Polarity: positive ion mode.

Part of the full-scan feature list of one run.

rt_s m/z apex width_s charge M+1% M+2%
21 614.973 5.0e3 2 - - -
21 532.003 4.8e3 1 - - -
21 443.300 4.7e3 2 - - -
21 331.071 4.5e3 2 - - -
21 468.893 4.3e3 2 - - -
21 346.210 3.8e3 1 - - -
22 445.993 1.8e4 2 - - -
22 124.999 1.7e4 1 - - -
22 430.017 1.4e4 2 - - -
22 467.976 1.4e4 2 - - -
22 331.200 1.2e4 1 - - -
22 159.077 1.2e4 1 - - -
22 630.948 8.6e3 2 - - -
22 414.005 8.6e3 2 - - -
22 304.162 5.7e3 2 - - -
22 608.965 5.5e3 2 - - -
22 473.945 5.0e3 1 - - -
22 417.247 4.9e3 1 - - -
22 288.986 4.3e3 2 - - -
22 420.019 4.2e3 1 - - -
22 344.034 4.1e3 3 - - -
22 398.035 3.7e3 2 - - -
22 86.096 3.1e3 1 - - -
22 329.007 3.0e3 2 - - -
22 84.044 1.5e4 2 - - -
22 219.050 1.5e4 2 - - -
22 511.103 1.5e4 2 1 17 -
22 315.205 1.2e4 2 1 17 -
22 381.083 9.2e3 2 - - -
22 340.024 6.1e3 2 - - -
22 281.055 5.5e3 2 - - -
22 461.967 5.3e3 2 - - -
22 324.049 5.2e3 1 - - -
22 424.004 4.2e3 4 - - -
22 375.991 3.4e3 2 - - -
22 261.038 3.1e3 2 - - -
22 334.036 5.6e3 2 - - -
22 565.035 5.3e3 3 - - -
22 268.982 4.9e3 3 - - -
22 243.028 4.6e3 3 - - -
22 338.034 4.2e3 3 - - -
22 207.007 3.6e3 3 - - -
22 80.973 3.0e3 3 - - -
22 581.006 2.9e3 3 - - -
22 527.165 2.3e4 1 1 16 -
22 146.117 2.2e4 2 - - -
22 214.091 2.0e4 2 - - -
22 114.067 1.7e4 2 - - -
22 171.151 1.5e4 2 - - -
22 113.000 1.1e4 2 - - -
22 365.106 6.3e3 2 - - -
22 471.335 6.2e3 2 - - -
22 264.121 6.1e3 2 - - -
22 243.031 3.9e3 3 - - -
22 129.066 3.0e3 1 - - -
23 298.055 1.5e4 2 - - -
23 292.108 1.4e4 2 - - -
23 228.978 7.5e3 3 - - -
23 487.036 5.1e3 2 - - -
23 310.115 4.7e3 2 - - -
23 257.236 4.7e3 2 - - -
23 138.054 3.3e3 2 - - -
23 503.008 3.1e3 2 - - -
23 705.192 1.7e4 2 1 22 11
23 329.196 1.6e4 2 1 16 -
23 689.220 1.4e4 2 1 23 -
23 369.252 4.8e3 2 - - -
23 317.197 4.4e3 2 - - -
23 144.101 1.6e4 2 - - -
23 362.017 1.3e4 2 - - -
23 343.213 1.2e4 2 1 19 -
23 263.018 1.1e4 3 - - -
23 346.043 9.6e3 2 - - -
23 244.168 9.3e3 3 - - -
23 542.371 7.7e3 1 1 32 -
23 330.061 7.7e3 2 - - -
23 517.269 7.3e3 1 - - -
23 363.190 6.6e3 1 - - -
23 522.075 5.9e3 1 - - -
23 271.687 5.7e3 2 - - -
23 386.242 5.7e3 2 - - -
23 373.220 5.6e3 1 - - -
23 371.117 5.3e3 2 - - -
23 560.287 5.2e3 1 - - -
23 402.242 5.1e3 2 - - -
23 169.133 4.0e3 2 - - -
23 627.390 3.9e3 1 1 37 -
23 311.970 3.9e3 3 - - -
23 360.226 3.6e3 2 - - -
23 473.253 3.5e3 2 - - -
23 546.310 3.4e3 2 - - -
24 158.028 2.4e4 13 - - -
24 170.076 2.4e4 1 - - -
24 112.050 2.0e4 2 - - -
24 484.121 1.9e4 1 - - -
24 176.038 1.8e4 2 - - -
24 125.071 1.5e4 2 - - -
24 139.087 1.2e4 2 - - -
24 361.186 1.2e4 2 - - -
24 188.129 1.0e4 1 - - -
24 272.173 8.9e3 2 - - -
24 390.083 7.6e3 2 - - -
24 277.103 7.4e3 2 - - -
24 186.111 7.1e3 3 - - -
24 314.088 7.0e3 3 - - -
24 334.119 6.4e3 1 - - -
24 396.965 5.7e3 4 - - -
24 327.070 5.1e3 2 - - -
24 374.111 5.1e3 2 - - -
24 194.049 5.1e3 2 - - -
24 499.122 5.0e3 2 - - -
24 316.105 4.8e3 2 - - -
24 276.123 4.5e3 2 - - -
24 314.197 3.8e3 2 - - -
24 514.305 3.7e3 1 - - -
24 385.132 3.6e3 3 - - -
24 374.217 3.5e3 2 - - -
24 375.223 3.4e3 3 - - -
24 152.056 3.4e3 2 - - -
24 347.032 3.3e3 2 - - -
24 187.109 3.2e3 2 - - -
24 363.009 3.2e3 2 - - -
24 332.890 2.9e3 2 - - -
24 111.055 2.8e3 3 - - -
24 192.159 8.5e3 2 - - -
24 234.911 4.0e3 4 - - -
24 172.134 3.6e3 2 - - -
24 193.931 8.4e3 9 - - -
24 145.050 7.2e3 2 - - -
24 261.951 4.0e3 2 - - -
24 207.986 3.9e3 10 - - -
25 316.997 5.4e3 8 - - -
25 275.939 5.4e3 4 - - -
25 191.974 3.1e3 4 - - -
25 136.932 2.4e4 9 - - -
25 261.948 3.6e3 3 - - -
25 161.981 8.6e3 8 - - -
26 203.053 1.2e4 3 - - -
26 147.113 3.2e3 8 - - -
26 130.526 3.1e3 10 - - -
26 297.992 4.5e3 4 - - -
26 189.019 3.3e3 8 - - -
26 204.997 1.2e4 8 - - -
26 179.991 4.9e3 9 1 19 -
26 218.154 3.8e3 3 - - -
26 163.972 3.8e3 4 - - -
27 113.034 3.0e3 2 - - -
27 188.176 6.2e3 9 - - -
27 139.531 3.1e3 8 - - -
27 270.955 1.1e4 4 - - -
27 223.965 4.5e3 9 - - -
28 195.970 1.7e4 10 - - -
28 265.026 7.1e3 3 - - -
28 218.983 1.3e4 8 - - -
28 270.952 1.0e4 7 - - -
28 172.977 7.3e3 6 - - -
28 232.016 5.3e3 3 - - -
28 307.001 5.2e3 2 - - -
28 223.005 3.1e3 8 - - -
29 232.013 5.1e3 4 - - -
29 218.154 4.0e3 3 - - -
29 308.094 9.0e3 3 1 11 -
29 646.047 5.1e3 6 1 21 -
30 112.007 4.6e3 5 - - -
30 203.224 7.7e3 6 1 13 -
30 214.918 6.2e3 5 - - -
30 260.995 5.3e3 3 - - -
30 156.042 4.8e3 7 2 11 -
30 646.035 4.4e3 6 - - -
30 123.040 4.1e3 7 - - -
30 312.964 3.4e3 3 - - -
31 185.023 2.9e3 4 - - -
31 159.968 5.3e3 5 - - -
31 159.027 5.0e3 3 - - -
31 334.116 3.1e3 2 1 17 -
31 316.105 2.9e3 4 - - -
31 141.001 1.3e4 8 - - -
31 88.022 1.3e4 1 - - -
31 345.213 3.0e3 2 - - -
32 136.062 1.8e4 2 - - -
32 160.134 1.5e4 2 1 10 -
32 125.071 1.3e4 3 - - -
32 202.039 6.0e3 2 - - -
32 151.036 3.5e3 7 - - -
32 182.986 3.3e3 7 - - -
32 484.116 1.4e4 2 1 15 -
32 304.159 2.9e3 2 - - -
33 348.069 1.4e4 2 - - -
33 324.059 1.3e4 2 - - -
33 186.112 1.1e4 1 - - -
33 346.039 7.2e3 5 - - -
33 196.986 5.5e3 2 - - -
33 371.113 5.2e3 2 - - -
33 368.988 3.6e3 3 - - -
33 272.173 3.6e3 2 - - -
33 263.012 3.2e3 2 - - -
33 139.086 1.8e4 2 1 9 -
33 361.181 7.9e3 2 - - -
33 192.160 7.7e3 2 - - -
33 362.010 5.7e3 3 - - -
33 254.001 4.4e3 3 - - -
33 277.032 3.7e3 2 - - -
33 161.011 2.8e3 2 - - -
33 152.003 2.6e4 2 - - -
33 170.012 2.5e4 3 1 5 -
33 226.961 2.3e4 3 - - -
33 188.023 2.3e4 3 - - -
33 110.976 2.0e4 2 - - -
33 136.024 1.6e4 2 - - -
33 309.049 1.5e4 2 - - -
33 119.018 1.1e4 2 - - -
33 247.044 6.9e3 3 - - -
33 154.035 6.4e3 3 - - -
33 316.990 5.5e3 3 - - -
33 244.971 4.7e3 3 - - -
33 260.043 4.6e3 2 - - -
33 249.046 3.8e3 5 - - -
33 191.982 3.7e3 3 - - -
33 211.038 3.6e3 2 - - -
33 146.995 3.4e3 3 - - -
33 459.016 3.0e3 3 - - -
33 293.070 2.9e3 2 - - -
34 236.073 1.3e4 11 - - -
34 173.010 5.6e3 2 - - -
34 377.025 4.0e3 2 1 26 -
34 267.979 3.9e3 2 - - -
34 174.002 3.8e3 3 - - -
34 180.543 3.8e3 3 - - -
34 185.028 3.8e3 3 - - -
34 346.998 1.7e4 3 - - -
34 145.050 7.1e3 2 - - -
34 393.001 6.3e3 2 - - -
34 158.504 4.9e3 3 - - -
34 183.007 4.2e3 2 - - -
34 167.510 4.0e3 3 - - -
34 365.006 3.8e3 3 - - -
34 290.135 2.9e3 2 - - -
34 354.937 2.9e3 3 - - -
34 134.118 1.6e4 3 - - -
34 302.970 7.5e3 4 - - -
34 96.045 6.3e3 2 - - -
34 271.687 3.4e3 3 - - -
35 265.023 2.6e4 4 - - -
35 283.034 3.0e3 2 - - -
35 439.011 3.0e3 3 - - -
35 330.070 2.9e3 3 - - -
35 179.048 4.9e3 3 - - -
35 206.021 3.9e3 3 - - -
36 193.003 2.0e4 3 - - -
36 272.967 1.7e4 3 - - -
36 311.030 1.2e4 2 1 14 -
36 108.513 7.4e3 3 - - -
36 120.019 6.8e3 3 - - -
36 300.006 6.7e3 2 - - -
36 239.009 6.3e3 3 - - -
36 288.028 3.9e3 3 - - -
36 341.057 3.7e3 2 - - -
36 401.059 3.7e3 2 - - -
36 292.001 3.1e3 2 - - -
36 328.535 2.9e3 2 - - -
36 205.021 1.9e4 3 - - -
36 357.036 1.9e4 2 1 20 -
36 237.989 1.6e4 3 - - -
36 374.025 1.5e4 2 1 15 -
36 409.000 1.3e4 2 1 9 -
36 117.520 9.6e3 3 - - -
36 295.063 8.8e3 3 - - -
36 156.020 8.7e3 2 - - -
36 239.006 6.2e3 4 - - -
36 88.000 4.1e3 3 - - -
36 94.040 3.9e3 3 - - -
36 499.032 3.8e3 3 1 18 -
36 97.006 2.8e3 2 - - -
36 216.017 3.7e3 3 - - -
36 126.525 3.0e3 3 - - -
37 258.946 4.3e3 6 - - -
37 203.222 3.6e3 8 - - -
38 404.014 5.3e3 10 1 19 -
38 347.025 4.6e3 8 - - -
38 218.980 4.3e3 6 - - -
38 213.014 3.1e3 3 - - -
39 229.152 6.2e3 4 - - -
39 160.987 4.6e3 5 - - -
39 112.978 3.0e3 9 - - -
40 298.040 4.6e3 4 - - -
40 150.077 4.8e3 3 - - -
40 282.119 1.4e4 3 1 12 -
40 247.044 2.8e3 11 - - -
40 405.207 9.2e3 3 1 19 -
40 255.003 5.8e3 2 - - -
41 278.020 5.3e3 3 - - -
41 125.517 4.7e3 4 - - -
41 202.517 4.1e3 6 - - -
41 172.015 3.8e3 3 2 17 -
41 296.032 3.5e3 4 - - -
41 181.021 3.2e3 3 - - -
41 250.025 5.5e3 3 - - -
41 288.962 5.5e3 4 - - -
41 269.529 5.4e3 3 - - -
41 223.032 5.0e3 4 2 20 -
41 343.019 3.9e3 3 - - -
41 320.945 3.0e3 5 - - -
41 130.050 1.4e4 4 - - -
41 334.113 1.3e4 4 1 14 -
41 316.103 1.2e4 4 1 13 -
41 374.103 7.6e3 4 - - -
41 232.013 6.2e3 3 - - -
41 290.135 6.0e3 4 - - -
41 195.540 4.6e3 5 - - -
42 390.071 9.4e3 4 - - -
42 273.041 3.9e3 3 - - -
42 241.156 6.6e3 4 - - -
42 204.544 3.9e3 5 - - -
44 227.066 4.9e3 6 - - -
44 128.951 1.6e4 174 - - -
44 422.027 2.9e3 11 - - -
45 220.023 2.9e3 5 - - -
45 151.035 4.2e3 12 - - -
45 203.034 4.5e3 10 - - -
46 182.985 3.5e3 14 - - -
47 118.123 4.7e3 14 - - -
48 206.048 7.2e3 6 - - -
49 130.016 2.8e3 10 - - -
49 380.995 8.5e3 7 - - -
49 364.063 7.1e3 9 - - -
49 181.026 4.0e3 4 - - -
49 399.005 3.7e3 7 - - -
49 222.516 2.8e3 7 - - -
50 203.008 6.5e3 3 - - -
50 151.024 4.5e3 2 - - -
50 345.003 4.1e3 6 - - -
50 248.555 2.9e3 3 - - -
50 347.038 1.0e4 7 - - -
50 180.540 6.1e3 6 - - -
50 213.511 4.2e3 7 - - -
50 388.068 3.7e3 4 - - -
50 397.003 3.6e3 7 - - -
50 332.008 3.4e3 6 2 26 -
50 323.545 3.3e3 6 - - -
50 162.530 2.3e4 6 2 11 -
50 405.058 1.3e4 3 2 28 -
50 192.007 1.1e4 6 - - -
50 196.986 8.9e3 6 - - -
50 625.063 3.6e3 4 1 33 -
50 388.064 3.4e3 4 - - -
50 292.027 2.9e3 3 - - -
51 264.051 2.4e4 4 2 21 -
51 313.051 2.0e4 6 1 20 16
51 346.018 1.2e4 6 - - -
51 283.024 1.1e4 6 - - -
51 210.019 9.6e3 6 - - -
51 573.099 7.8e3 4 1 27 8
51 386.085 5.2e3 3 2 33 -
51 133.049 3.8e3 6 - - -
51 395.049 3.5e3 4 - - -
51 412.980 6.1e3 7 - - -
51 590.087 4.0e3 4 1 24 -
51 163.545 2.9e3 6 2 32 -
51 280.092 5.0e3 6 - - -
51 251.084 3.6e3 5 - - -
51 527.093 3.6e3 4 - - -
51 373.558 3.1e3 3 - - -
51 464.095 7.0e3 3 1 19 -
52 95.049 2.0e4 4 - - -
52 91.054 1.8e4 4 1 7 -
52 166.057 1.0e4 3 - - -
52 204.062 5.3e3 3 - - -
52 124.045 4.8e3 3 - - -
52 121.064 4.5e3 4 - - -
52 220.026 3.3e3 3 - - -
52 266.033 1.7e4 4 - - -
52 118.065 5.8e3 2 - - -
52 301.075 3.1e3 9 - - -
53 317.997 4.0e3 5 - - -
54 230.187 2.1e4 6 1 13 -
54 236.995 3.1e3 2 - - -
55 189.007 1.9e4 3 - - -
55 322.076 9.1e3 5 - - -
55 360.025 8.1e3 6 1 14 -
55 132.102 1.2e4 3 - - -
55 344.057 9.0e3 6 - - -
55 189.522 6.5e3 6 - - -
55 180.516 6.3e3 5 - - -
55 173.030 5.0e3 3 - - -
55 272.956 4.5e3 3 - - -
55 304.066 3.6e3 5 - - -
55 240.972 3.3e3 3 - - -
56 216.053 1.1e4 3 1 9 -
56 86.096 1.1e4 3 1 8 -
56 248.149 2.3e4 7 1 10 -
57 255.942 4.6e3 4 - - -
57 220.023 3.6e3 10 - - -
58 257.979 4.0e3 6 - - -
58 236.070 1.6e4 2 - - -
58 218.977 3.7e3 8 - - -
58 233.115 2.9e3 1 - - -
58 272.933 3.2e3 7 - - -
59 176.038 1.9e4 4 - - -
59 267.056 7.7e3 7 - - -
60 432.240 3.3e3 2 - - -
